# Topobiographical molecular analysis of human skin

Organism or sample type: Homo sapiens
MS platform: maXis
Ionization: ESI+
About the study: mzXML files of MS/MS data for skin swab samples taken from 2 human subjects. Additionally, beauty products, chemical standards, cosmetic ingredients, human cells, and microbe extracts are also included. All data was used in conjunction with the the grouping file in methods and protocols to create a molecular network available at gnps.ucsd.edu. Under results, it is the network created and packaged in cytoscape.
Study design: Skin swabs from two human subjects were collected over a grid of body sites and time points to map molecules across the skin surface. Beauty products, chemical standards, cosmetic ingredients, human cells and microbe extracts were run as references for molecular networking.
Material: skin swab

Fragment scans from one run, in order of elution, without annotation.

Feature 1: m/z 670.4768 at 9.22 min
115.110 5
117.091 4
173.153 6
214.151 3
231.190 4
243.176 4
272.194 9
359.768 3
427.293 4
658.477 8
658.976 8
659.474 7
666.986 75
667.407 3
667.489 100
667.990 58
668.492 23
670.468 25

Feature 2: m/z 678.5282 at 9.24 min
115.080 5
115.111 7
117.088 11
231.195 7
253.193 5
307.085 5
337.105 13
365.132 51
366.138 5
655.995 5
670.018 7
673.241 5
674.974 13
675.475 23
675.981 15
676.478 10
676.983 14
678.525 100

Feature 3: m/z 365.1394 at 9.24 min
106.034 2
126.965 2
129.988 3
131.105 3
151.098 2
158.964 2
178.953 2
184.888 2
243.097 5
330.835 2
365.134 100

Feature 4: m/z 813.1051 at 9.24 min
115.110 13
117.090 10
145.120 4
173.152 15
175.130 8
214.158 3
231.196 15
233.168 7
371.235 4
801.601 4
802.596 4
809.616 83
810.116 100
810.419 3
810.619 73
810.743 3
811.117 27
813.096 68

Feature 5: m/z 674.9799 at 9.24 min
173.152 12
232.198 15
280.181 13
310.705 11
328.258 10
337.106 21
365.138 33
370.802 10
503.847 10
657.059 11
664.413 10
666.456 18
670.014 14
670.960 19
671.474 34
671.959 29
672.947 10
674.972 100

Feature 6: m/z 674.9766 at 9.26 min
115.110 14
117.090 16
173.153 12
298.725 5
328.273 5
337.104 17
365.131 16
641.452 6
666.460 10
670.016 10
670.509 13
670.970 20
671.475 27
671.987 11
672.028 12
672.493 6
672.544 7
674.974 100

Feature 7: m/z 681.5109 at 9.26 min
115.112 5
117.090 10
173.153 4
337.106 8
365.137 15
366.136 5
655.988 5
670.514 5
670.990 4
677.448 4
677.945 5
678.454 8
678.526 99
678.799 4
679.028 100
679.453 5
679.528 70
681.503 41

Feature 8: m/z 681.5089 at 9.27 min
115.110 6
117.090 6
173.152 8
337.103 6
347.271 4
365.132 9
670.006 3
670.513 4
677.954 4
678.461 10
678.525 100
678.951 6
679.027 91
679.529 42
681.505 38

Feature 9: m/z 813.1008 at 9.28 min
115.110 24
117.089 9
173.153 24
174.151 4
175.130 4
176.135 5
231.194 9
233.172 5
291.216 4
311.213 3
371.240 6
429.287 4
802.105 5
809.611 69
810.116 100
810.619 85
811.117 31
813.097 56

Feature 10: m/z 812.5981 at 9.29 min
115.109 11
117.091 12
173.152 16
174.155 3
175.133 8
231.193 8
233.172 5
429.279 3
487.322 4
669.468 3
801.098 3
809.614 82
810.118 100
810.618 53
812.595 78

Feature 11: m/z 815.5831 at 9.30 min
115.111 9
173.152 13
231.192 7
365.129 5
487.319 4
503.352 5
803.586 7
804.586 4
810.105 4
811.111 8
811.616 9
812.090 90
812.593 100
812.744 5
813.093 97
813.598 36
813.892 7
815.574 27

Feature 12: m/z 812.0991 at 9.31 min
115.111 4
117.091 3
173.152 16
231.193 8
233.173 4
801.605 5
809.615 100
810.117 95
812.092 93

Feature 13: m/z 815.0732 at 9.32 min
115.111 9
116.113 4
117.091 7
173.153 14
174.156 3
231.192 4
388.283 4
429.284 4
487.327 4
659.469 4
810.622 8
811.117 10
811.624 5
812.093 92
812.364 4
812.594 100
813.095 66
815.071 49

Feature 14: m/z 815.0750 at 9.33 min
115.110 4
173.154 10
174.158 6
214.154 4
231.197 5
272.193 5
289.235 3
669.451 6
677.470 4
811.120 11
811.626 8
812.091 71
812.226 3
812.593 100
813.098 59
815.068 56

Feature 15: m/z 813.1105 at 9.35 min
115.111 15
116.112 4
117.090 7
159.137 4
173.151 16
174.154 4
231.193 17
233.174 5
365.135 4
371.237 5
487.329 3
801.602 4
809.613 85
810.115 100
810.274 5
810.617 78
811.112 26
811.465 4

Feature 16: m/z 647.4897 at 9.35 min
115.077 19
115.108 38
116.116 18
117.091 38
173.152 100
174.157 28
231.192 62
232.195 30
233.173 53
234.175 23
319.240 18
337.105 47
349.258 25
356.772 19
365.143 20
407.287 18
581.411 20
645.804 19

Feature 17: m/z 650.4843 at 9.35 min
115.111 34
116.874 19
117.089 61
173.150 86
174.156 25
175.132 46
231.194 50
232.192 31
291.207 20
298.734 19
299.310 17
327.764 19
337.104 100
339.122 19
480.877 19
647.506 20
648.935 28
650.480 97

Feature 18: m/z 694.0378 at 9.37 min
115.111 12
129.053 13
175.125 18
231.192 18
233.176 17
255.152 17
269.251 13
329.127 14
414.803 13
624.788 13
640.424 13
684.999 23
685.521 16
686.020 14
686.898 14
691.528 13
692.530 21
694.030 100

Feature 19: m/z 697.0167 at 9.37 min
117.093 12
173.152 31
185.125 12
209.080 12
233.169 24
233.199 11
298.729 11
301.218 12
669.975 16
685.520 26
685.573 12
686.012 12
693.530 78
693.662 12
694.034 68
694.533 100
695.032 24
697.010 27

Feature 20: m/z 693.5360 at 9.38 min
108.087 5
115.108 4
117.090 12
173.153 7
174.156 9
176.142 4
291.217 11
330.116 5
330.748 5
349.252 5
357.276 5
561.388 5
671.963 6
685.010 9
685.511 11
691.524 7
692.025 6
693.531 100

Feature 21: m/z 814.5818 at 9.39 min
115.110 10
117.089 4
173.152 9
231.194 4
369.254 3
543.389 4
737.512 3
804.106 3
810.128 4
810.614 25
811.109 10
811.621 6
812.092 84
812.593 100

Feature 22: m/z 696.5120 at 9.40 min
115.110 7
117.089 5
173.152 8
175.132 5
214.157 4
231.197 6
233.173 10
269.721 5
298.739 4
487.329 4
685.022 12
685.527 13
686.031 7
693.437 4
693.533 100
694.034 90
694.533 56
696.511 66

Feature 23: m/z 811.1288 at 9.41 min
115.112 9
117.090 6
173.153 10
174.155 3
175.131 9
231.193 6
233.174 4
808.307 3
809.613 100
811.120 14

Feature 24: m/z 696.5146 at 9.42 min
115.074 3
115.111 10
117.091 9
173.153 12
175.131 5
231.197 4
371.236 3
387.265 3
429.276 3
685.010 8
685.526 8
688.998 3
693.531 100
694.032 94
694.533 47
696.510 51

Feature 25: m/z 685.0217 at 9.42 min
115.110 15
117.089 11
191.166 13
231.189 14
243.184 11
269.712 17
298.738 20
301.201 10
327.759 13
328.259 15
394.828 11
458.040 10
678.491 10
681.185 15
682.189 10
682.834 13
683.124 11
685.019 100

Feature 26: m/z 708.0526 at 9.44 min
117.086 7
173.153 22
255.230 12
283.258 8
327.751 7
365.134 40
366.130 7
369.789 7
586.410 7
664.460 11
699.044 11
704.001 14
704.498 10
705.001 25
705.503 9
705.743 7
706.480 17
708.046 100

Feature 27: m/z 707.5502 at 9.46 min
115.110 8
117.089 7
161.135 4
173.150 5
231.196 5
307.304 3
365.135 22
366.135 6
561.736 4
562.353 4
699.041 4
699.533 5
704.002 19
704.497 24
704.998 17
705.493 6
705.997 5
707.543 100

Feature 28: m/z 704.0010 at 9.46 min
115.111 10
117.052 6
117.088 9
133.061 6
173.153 16
289.239 7
328.269 7
330.734 7
365.133 38
685.002 10
695.979 10
696.477 7
699.990 33
700.490 19
700.997 14
701.501 10
701.547 8
703.993 100

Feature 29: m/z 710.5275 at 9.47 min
278.226 3
365.129 14
366.135 8
685.007 3
685.520 3
686.007 5
699.040 4
699.535 5
706.510 3
706.975 5
707.069 3
707.482 8
707.547 77
707.980 7
708.047 100
708.470 4
708.550 30
710.521 30

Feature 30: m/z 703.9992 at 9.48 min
115.109 14
117.088 12
136.116 8
173.154 25
231.191 7
233.168 11
365.132 39
366.298 7
386.786 7
685.022 10
699.036 10
699.495 15
699.771 8
699.988 26
700.493 27
700.993 11
701.533 8
703.994 100

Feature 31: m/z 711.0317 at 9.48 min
117.091 5
173.150 7
231.193 4
233.175 5
365.135 8
463.376 3
669.466 3
706.967 4
707.479 5
707.547 75
708.049 100
708.553 37
709.051 23
711.028 13

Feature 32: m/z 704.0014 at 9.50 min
115.080 4
115.108 13
116.114 7
117.089 15
173.153 35
231.192 5
365.133 17
613.573 5
677.437 5
695.483 6
695.985 6
699.995 40
700.489 23
700.596 5
700.986 6
701.039 9
701.500 7
703.993 100

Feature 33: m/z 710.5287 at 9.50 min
115.110 6
117.092 4
173.153 6
231.195 3
289.239 3
365.134 7
366.137 4
685.016 3
699.534 5
700.021 3
706.477 4
706.973 11
707.478 10
707.546 100
708.048 76
708.468 4
708.547 50
710.524 51

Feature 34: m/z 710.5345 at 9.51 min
117.092 3
173.152 7
231.193 3
365.135 3
685.014 4
700.029 3
706.470 4
706.974 7
707.475 6
707.544 100
708.048 79
708.548 42
710.524 39

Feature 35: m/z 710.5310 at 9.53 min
115.110 7
117.091 8
173.154 4
365.133 8
366.136 4
700.031 4
706.472 8
706.977 14
707.473 11
707.545 90
707.981 9
708.048 100
708.486 6
708.549 49
710.525 48

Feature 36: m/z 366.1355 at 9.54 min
105.064 9
181.068 10
227.076 11
311.157 10
319.276 9
366.136 100

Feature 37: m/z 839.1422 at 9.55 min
101.096 11
115.113 16
117.088 18
173.151 17
174.156 22
233.169 10
338.755 12
349.264 10
366.146 11
621.428 17
677.473 11
698.992 28
699.477 11
700.460 11
834.936 12
835.964 11
837.120 11
839.136 100

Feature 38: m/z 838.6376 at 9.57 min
115.111 13
117.091 18
165.820 8
173.153 31
174.159 7
175.131 10
186.122 7
215.163 7
231.197 9
365.139 8
516.393 7
700.023 8
737.497 10
767.751 7
830.148 10
831.122 8
833.940 8
838.638 100

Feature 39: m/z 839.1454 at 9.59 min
108.087 8
115.112 15
117.087 19
157.126 9
173.152 31
175.131 11
227.199 7
231.194 18
233.177 9
269.728 8
289.237 7
371.232 11
385.794 7
715.054 8
830.152 8
836.617 8
837.556 9
839.136 100

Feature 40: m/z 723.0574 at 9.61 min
115.112 11
116.117 5
117.090 10
173.156 10
174.156 5
197.010 5
231.196 12
284.817 6
298.733 9
336.228 5
445.305 5
532.429 5
714.036 6
715.043 7
720.552 6
721.322 17
721.538 5
723.052 100

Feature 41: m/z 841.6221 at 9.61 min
115.111 18
117.089 5
173.153 24
175.130 4
185.136 4
231.195 16
232.204 6
233.171 7
243.187 5
337.100 6
349.257 6
465.341 7
699.504 6
830.626 6
833.616 10
838.633 68
839.136 100
839.637 39

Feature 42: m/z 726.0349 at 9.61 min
115.112 9
173.152 12
174.157 7
231.194 5
233.173 7
357.284 7
369.269 6
545.372 5
714.048 7
714.542 7
715.042 6
722.312 6
722.549 57
723.053 100
723.302 5
723.552 54
724.050 19
726.036 22

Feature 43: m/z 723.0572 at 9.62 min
101.095 2
115.110 7
116.116 2
117.090 2
173.153 10
175.130 3
231.194 2
269.720 2
337.103 2
705.505 3
714.044 4
714.540 5
715.036 2
716.511 3
720.860 2
721.318 5
721.528 7
723.056 100

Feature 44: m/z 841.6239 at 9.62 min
102.067 4
115.072 6
115.109 7
117.090 4
123.078 4
167.131 4
173.152 12
233.171 13
251.188 4
253.206 4
269.718 4
367.273 4
409.307 4
729.501 4
835.252 4
838.634 100
839.135 86
839.640 62

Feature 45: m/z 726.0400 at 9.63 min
115.111 15
117.089 12
173.153 13
231.195 6
233.174 7
298.739 6
365.127 4
714.035 8
714.542 9
715.036 5
716.528 8
722.312 5
722.548 61
723.055 100
723.368 5
723.554 61
724.050 24
726.034 30

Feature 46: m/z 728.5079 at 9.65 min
115.109 4
173.152 6
214.154 5
231.195 7
619.437 3
717.016 4
725.028 72
725.530 100
726.033 44
726.535 20
728.509 27

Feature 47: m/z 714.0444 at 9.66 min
115.111 46
117.088 25
173.152 83
175.132 35
177.093 29
231.193 48
269.720 20
270.216 18
291.217 28
299.241 27
327.765 18
347.281 20
356.775 29
443.842 18
472.871 20
688.505 21
711.565 21
714.043 100

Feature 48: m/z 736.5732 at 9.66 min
115.071 8
115.111 14
157.118 8
173.154 20
175.129 8
179.092 7
231.189 13
233.170 14
280.192 9
349.175 8
395.302 9
498.879 8
733.021 17
733.446 7
733.525 18
734.017 11
734.138 8
736.564 100

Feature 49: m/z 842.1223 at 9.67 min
115.111 16
117.089 10
173.152 22
174.155 7
175.137 8
231.195 15
311.212 6
347.277 5
369.255 5
677.488 5
830.110 6
832.604 5
838.520 5
838.637 72
839.138 85
839.639 100
840.141 23
842.115 51

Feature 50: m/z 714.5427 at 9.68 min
101.093 10
115.109 35
117.090 17
118.091 10
173.153 52
175.131 20
214.154 18
231.197 26
232.201 14
233.169 27
269.719 14
298.739 22
299.242 15
327.764 35
330.243 15
347.276 11
356.780 17
714.540 100

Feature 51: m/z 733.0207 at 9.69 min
115.077 7
117.089 8
173.155 8
226.956 8
231.100 8
231.200 10
233.172 8
286.846 8
315.172 8
393.714 8
420.752 8
599.919 8
693.458 11
724.979 9
729.013 34
729.514 28
730.070 13
733.017 100

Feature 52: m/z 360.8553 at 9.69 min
105.033 24
106.031 6
107.967 13
113.058 6
163.074 100
164.077 16
192.941 14
226.947 5
274.922 4
298.080 6
343.152 14
345.160 7
359.206 6

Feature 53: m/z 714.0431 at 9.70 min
115.111 22
117.090 24
173.152 59
214.151 9
231.193 25
233.172 15
269.717 27
270.220 9
289.238 14
291.216 10
298.739 21
299.235 8
327.756 11
349.260 10
356.777 14
357.276 8
710.517 8
714.037 100

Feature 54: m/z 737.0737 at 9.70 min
115.109 18
117.090 17
173.151 14
214.158 5
241.209 5
280.188 5
351.217 5
361.258 6
424.332 5
454.310 5
588.312 6
733.025 6
733.519 29
734.018 26
734.519 9
735.023 5
735.497 20
737.068 100

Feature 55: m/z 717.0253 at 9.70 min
115.112 17
117.089 12
173.152 58
174.155 11
175.133 10
231.194 35
233.174 17
243.172 9
269.716 16
289.233 16
298.737 14
299.239 12
356.780 14
385.803 10
714.040 100
714.541 90
715.044 37
717.020 24

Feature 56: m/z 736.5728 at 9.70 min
115.110 4
117.091 6
173.153 5
174.153 3
231.186 3
233.174 4
280.171 3
339.227 3
406.663 3
422.340 3
507.172 3
725.013 3
733.017 9
733.515 35
734.013 17
734.528 8
735.020 5
736.565 100

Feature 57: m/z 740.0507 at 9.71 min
115.109 7
173.151 17
231.196 12
313.215 5
359.764 5
714.544 8
728.058 5
728.546 7
735.994 11
736.499 12
736.565 70
737.004 8
737.068 100
737.199 6
737.496 10
737.567 57
738.065 22
740.041 35

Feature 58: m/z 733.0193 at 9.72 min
115.110 15
141.114 5
173.150 21
175.130 9
231.197 5
232.195 5
233.171 5
365.135 6
380.300 5
566.860 6
724.513 5
728.044 5
728.509 8
729.010 52
729.518 23
730.008 23
730.527 9
733.016 100

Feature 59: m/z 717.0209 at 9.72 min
115.111 24
117.088 21
173.152 72
231.194 25
233.172 19
241.201 11
269.717 12
272.196 10
289.234 9
298.740 19
299.241 15
301.216 11
327.761 14
356.780 15
714.037 100
714.542 82
715.042 44
717.015 23

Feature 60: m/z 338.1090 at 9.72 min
221.115 31
329.809 34
338.107 100

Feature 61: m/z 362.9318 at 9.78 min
105.032 30
107.967 34
109.968 28
125.095 39
129.990 40
158.961 88
163.073 67
163.095 30
164.081 100
224.847 28
226.950 28
320.108 28
327.201 28

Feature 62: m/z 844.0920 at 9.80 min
115.110 7
117.089 7
173.154 9
185.132 5
231.197 7
232.195 5
277.174 5
290.261 5
452.918 7
561.396 6
753.751 5
839.630 26
840.137 11
840.629 9
841.111 74
841.615 100
842.117 43
844.092 41

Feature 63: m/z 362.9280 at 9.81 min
107.966 57
162.048 31
163.074 100
164.078 61
176.969 30
191.061 26
192.948 27
226.948 42
242.842 29
243.090 25
